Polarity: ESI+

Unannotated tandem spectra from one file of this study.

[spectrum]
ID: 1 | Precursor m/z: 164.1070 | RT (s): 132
M/Z	I %
164.1070	100

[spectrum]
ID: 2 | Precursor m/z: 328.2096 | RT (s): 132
M/Z	I %
327.2065	100
328.2096	22

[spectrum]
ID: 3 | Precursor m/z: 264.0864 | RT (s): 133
M/Z	I %
171.1378	30
225.0793	91
226.0762	5
264.0864	100

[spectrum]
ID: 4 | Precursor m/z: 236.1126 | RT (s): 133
M/Z	I %
92.0276	100
159.0651	64

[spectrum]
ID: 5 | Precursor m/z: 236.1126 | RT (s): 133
M/Z	I %
159.0651	100

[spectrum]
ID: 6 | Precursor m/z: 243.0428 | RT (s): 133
M/Z	I %
219.0993	100
235.0566	57
236.0552	10
243.0428	70

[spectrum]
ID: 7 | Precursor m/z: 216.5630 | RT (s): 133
M/Z	I %
216.5630	100

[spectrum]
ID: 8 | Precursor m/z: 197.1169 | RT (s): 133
M/Z	I %
179.1063	5
197.1169	100

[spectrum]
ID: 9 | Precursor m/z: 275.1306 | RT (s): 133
M/Z	I %
197.1169	100
198.1201	12
219.0988	10
235.0563	43
236.0538	5
242.1746	37
243.0426	7
243.1783	5
260.1252	9
275.1306	98

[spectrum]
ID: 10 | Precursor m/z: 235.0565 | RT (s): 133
M/Z	I %
79.0217	32
106.9998	15
116.0051	100
125.0105	15
133.1013	16
152.9894	15
161.0961	15
187.0440	13
196.0496	60
205.0550	24

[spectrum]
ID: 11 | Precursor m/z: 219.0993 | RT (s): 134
M/Z	I %
216.5630	75
219.0993	100

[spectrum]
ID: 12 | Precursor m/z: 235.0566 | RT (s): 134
M/Z	I %
179.1065	5
197.1172	100
198.1205	13
214.1438	4
219.0992	14
235.0566	63

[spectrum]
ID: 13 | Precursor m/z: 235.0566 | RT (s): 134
M/Z	I %
79.0217	33
106.9998	14
116.0052	100
125.0105	17
133.1012	14
134.9786	13
152.9892	14
187.0441	12
196.0496	51
205.0549	22

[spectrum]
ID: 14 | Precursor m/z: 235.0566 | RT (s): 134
M/Z	I %
79.0217	31
116.0052	100
125.0105	15
133.1011	14
134.9788	13
152.9893	17
161.0960	13
166.0480	12
196.0496	57
205.0548	23

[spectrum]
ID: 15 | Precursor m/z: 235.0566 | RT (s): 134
M/Z	I %
79.0217	49
92.0283	28
106.9998	16
116.0052	100
125.0107	27
133.1015	19
152.9894	24
187.0439	19
196.0495	78
205.0551	40

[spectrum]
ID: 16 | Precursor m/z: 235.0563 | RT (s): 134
M/Z	I %
79.0216	27
106.9998	15
116.0050	100
125.0104	16
133.1008	13
134.9785	12
152.9890	15
161.0959	13
196.0493	46
205.0544	23

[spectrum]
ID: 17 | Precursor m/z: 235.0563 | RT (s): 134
M/Z	I %
79.0216	39
106.9995	14
116.0050	100
125.0104	27
133.1009	14
134.9785	13
152.9889	19
161.0960	14
196.0495	62
205.0547	27

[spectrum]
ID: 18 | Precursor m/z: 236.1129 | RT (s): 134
M/Z	I %
236.1129	100

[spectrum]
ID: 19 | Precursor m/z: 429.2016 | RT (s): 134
M/Z	I %
429.2017	100

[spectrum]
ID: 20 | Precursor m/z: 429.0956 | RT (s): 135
M/Z	I %
410.6023	4
429.0956	100

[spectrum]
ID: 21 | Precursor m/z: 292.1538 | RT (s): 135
M/Z	I %
291.1559	7
292.1539	100

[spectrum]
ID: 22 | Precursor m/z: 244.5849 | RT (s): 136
M/Z	I %
244.5849	100

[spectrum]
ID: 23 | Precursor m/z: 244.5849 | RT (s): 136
M/Z	I %
84.9601	56
88.9529	15
157.0108	16
162.9734	25
166.9952	29
180.9841	100
184.9780	21
185.0056	75
198.9943	17
224.0715	40

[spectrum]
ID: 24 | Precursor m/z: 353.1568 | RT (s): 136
M/Z	I %
79.0216	1
353.1570	100

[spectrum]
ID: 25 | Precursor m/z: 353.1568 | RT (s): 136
M/Z	I %
353.1569	100

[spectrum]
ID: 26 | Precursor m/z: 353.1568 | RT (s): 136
M/Z	I %
92.0289	10
353.1570	100

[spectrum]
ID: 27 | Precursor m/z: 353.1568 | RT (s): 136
M/Z	I %
79.0214	14
353.1574	100

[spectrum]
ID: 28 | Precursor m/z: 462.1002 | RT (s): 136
M/Z	I %
92.0261	29
191.9537	91
209.9645	32
293.9865	54
311.9957	66
341.0689	32
384.0862	100
462.1005	23

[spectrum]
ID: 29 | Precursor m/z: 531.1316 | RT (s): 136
M/Z	I %
324.0501	11
363.0565	100
364.0557	21
371.0429	18
402.0637	41
403.0628	11
453.1176	74
454.1203	17
470.1445	35
531.1316	70

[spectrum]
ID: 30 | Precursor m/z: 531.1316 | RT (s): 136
M/Z	I %
79.0217	100
123.0439	25
137.0230	12
147.0441	11
163.0388	11
191.0337	50
301.0696	10
313.0695	11
343.0811	47
453.1181	47

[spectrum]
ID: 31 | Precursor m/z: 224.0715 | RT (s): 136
M/Z	I %
224.0716	100

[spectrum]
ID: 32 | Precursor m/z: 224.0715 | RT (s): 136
M/Z	I %
55.9351	9
61.0113	18
62.0192	100
71.9298	12
79.0217	12
90.9481	16
150.9514	13
151.9590	10
155.9742	16
200.9722	11

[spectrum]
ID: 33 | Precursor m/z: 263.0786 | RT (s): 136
M/Z	I %
224.0716	60
225.0792	10
263.0786	100

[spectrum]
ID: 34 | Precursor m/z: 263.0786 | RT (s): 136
M/Z	I %
79.0217	18
98.9754	7
109.1012	27
158.9965	16
177.0070	12
185.0640	5
194.0699	37
203.0751	28
224.0716	100
233.0770	7

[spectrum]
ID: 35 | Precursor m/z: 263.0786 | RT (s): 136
M/Z	I %
79.0218	19
98.9753	6
109.1010	23
158.9964	14
177.0070	7
185.1171	9
194.0699	29
198.9561	7
203.0751	23
224.0716	100

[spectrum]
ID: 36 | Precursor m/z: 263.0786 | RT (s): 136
M/Z	I %
79.0217	53
92.0258	30
194.0698	52
198.9571	25
224.0713	100

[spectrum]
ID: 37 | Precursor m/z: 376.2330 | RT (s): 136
M/Z	I %
224.0716	31
225.0792	5
302.0856	8
348.2017	100
349.2051	18
350.1484	7
353.1569	76
354.1604	13
376.2330	16

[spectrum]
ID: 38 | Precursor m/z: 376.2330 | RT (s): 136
M/Z	I %
92.0269	100
300.9680	73
376.2335	62

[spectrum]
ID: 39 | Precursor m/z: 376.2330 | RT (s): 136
M/Z	I %
376.2337	100

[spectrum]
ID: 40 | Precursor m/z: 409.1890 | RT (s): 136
M/Z	I %
79.0217	100
109.1012	47
151.1117	43
163.0390	38
169.1217	36

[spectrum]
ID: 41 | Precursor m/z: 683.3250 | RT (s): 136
M/Z	I %
353.1568	100

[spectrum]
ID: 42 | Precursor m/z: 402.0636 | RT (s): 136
M/Z	I %
324.0501	11
363.0565	100
364.0557	21
371.0429	18
372.0456	4
402.0637	41

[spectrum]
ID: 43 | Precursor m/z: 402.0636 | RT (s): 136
M/Z	I %
79.0217	100
218.0244	16
248.0262	24
324.0496	9
357.0283	7
375.0397	7

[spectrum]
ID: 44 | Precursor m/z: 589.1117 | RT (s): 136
M/Z	I %
185.0123	15
191.0337	100
301.0699	50
357.0279	29
375.0376	18
453.1160	23
491.0646	44
511.0927	20
569.0772	34

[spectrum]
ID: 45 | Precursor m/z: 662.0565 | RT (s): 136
M/Z	I %
92.0253	19
92.0312	17
249.1118	23
254.9778	19
283.9791	96
395.9921	39
506.0294	89
584.0428	100

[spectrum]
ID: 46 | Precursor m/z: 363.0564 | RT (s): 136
M/Z	I %
253.1048	1
324.0501	11
347.0829	1
363.0565	100

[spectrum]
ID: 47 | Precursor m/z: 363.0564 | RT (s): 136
M/Z	I %
79.0216	100
218.0245	16
248.0261	19
357.0285	8

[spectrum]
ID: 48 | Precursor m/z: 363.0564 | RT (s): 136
M/Z	I %
79.0216	100
218.0243	15
248.0266	17
357.0278	11

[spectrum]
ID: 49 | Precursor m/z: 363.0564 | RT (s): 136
M/Z	I %
79.0217	100
92.0271	24
218.0247	13
248.0257	22

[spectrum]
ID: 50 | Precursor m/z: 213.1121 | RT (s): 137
M/Z	I %
79.0218	27
135.0804	100

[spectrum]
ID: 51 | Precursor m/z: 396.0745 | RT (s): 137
M/Z	I %
57.0706	9
79.0217	55
92.0265	6
116.0054	6
146.0073	6
239.0224	5
244.0143	4
253.0198	22
262.0255	8
318.0607	100

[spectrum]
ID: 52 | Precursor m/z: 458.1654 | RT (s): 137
M/Z	I %
318.0604	42
319.0583	4
319.0604	5
326.0466	13
357.0675	100
358.0666	18
396.0745	28
397.0730	7
458.1654	53

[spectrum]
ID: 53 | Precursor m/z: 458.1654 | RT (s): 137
M/Z	I %
325.0550	25
441.1383	44
458.1635	100

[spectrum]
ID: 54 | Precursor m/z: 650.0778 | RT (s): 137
M/Z	I %
318.0604	42
326.0466	13
357.0675	100
358.0666	18
396.0745	28
458.1654	54
459.1710	12
482.1662	8
614.0988	8
650.0782	23

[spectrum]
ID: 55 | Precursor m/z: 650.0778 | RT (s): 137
M/Z	I %
71.0498	14
85.0289	18
92.0291	16
150.9510	18
231.9850	21
376.0619	14
499.0720	16
590.0735	34
650.0778	100

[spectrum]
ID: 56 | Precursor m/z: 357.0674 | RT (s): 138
M/Z	I %
357.0675	100

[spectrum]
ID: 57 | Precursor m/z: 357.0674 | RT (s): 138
M/Z	I %
57.0706	8
79.0217	69
92.0288	5
152.9896	4
239.0217	10
244.0142	9
253.0193	27
262.0250	9
297.0646	4
318.0606	100

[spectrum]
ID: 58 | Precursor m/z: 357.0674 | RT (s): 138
M/Z	I %
57.0706	10
79.0217	88
92.0300	5
134.9787	6
230.0175	6
239.0229	10
244.0148	14
253.0197	29
262.0238	8
318.0608	100

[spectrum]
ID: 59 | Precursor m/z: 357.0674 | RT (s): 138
M/Z	I %
57.0706	10
79.0217	90
83.0132	6
134.9789	6
239.0224	11
244.0146	10
253.0197	31
262.0257	11
288.0599	6
318.0606	100

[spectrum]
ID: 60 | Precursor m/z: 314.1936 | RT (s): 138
M/Z	I %
313.1530	1
313.1908	100
313.2206	1
313.2289	1
314.1936	21
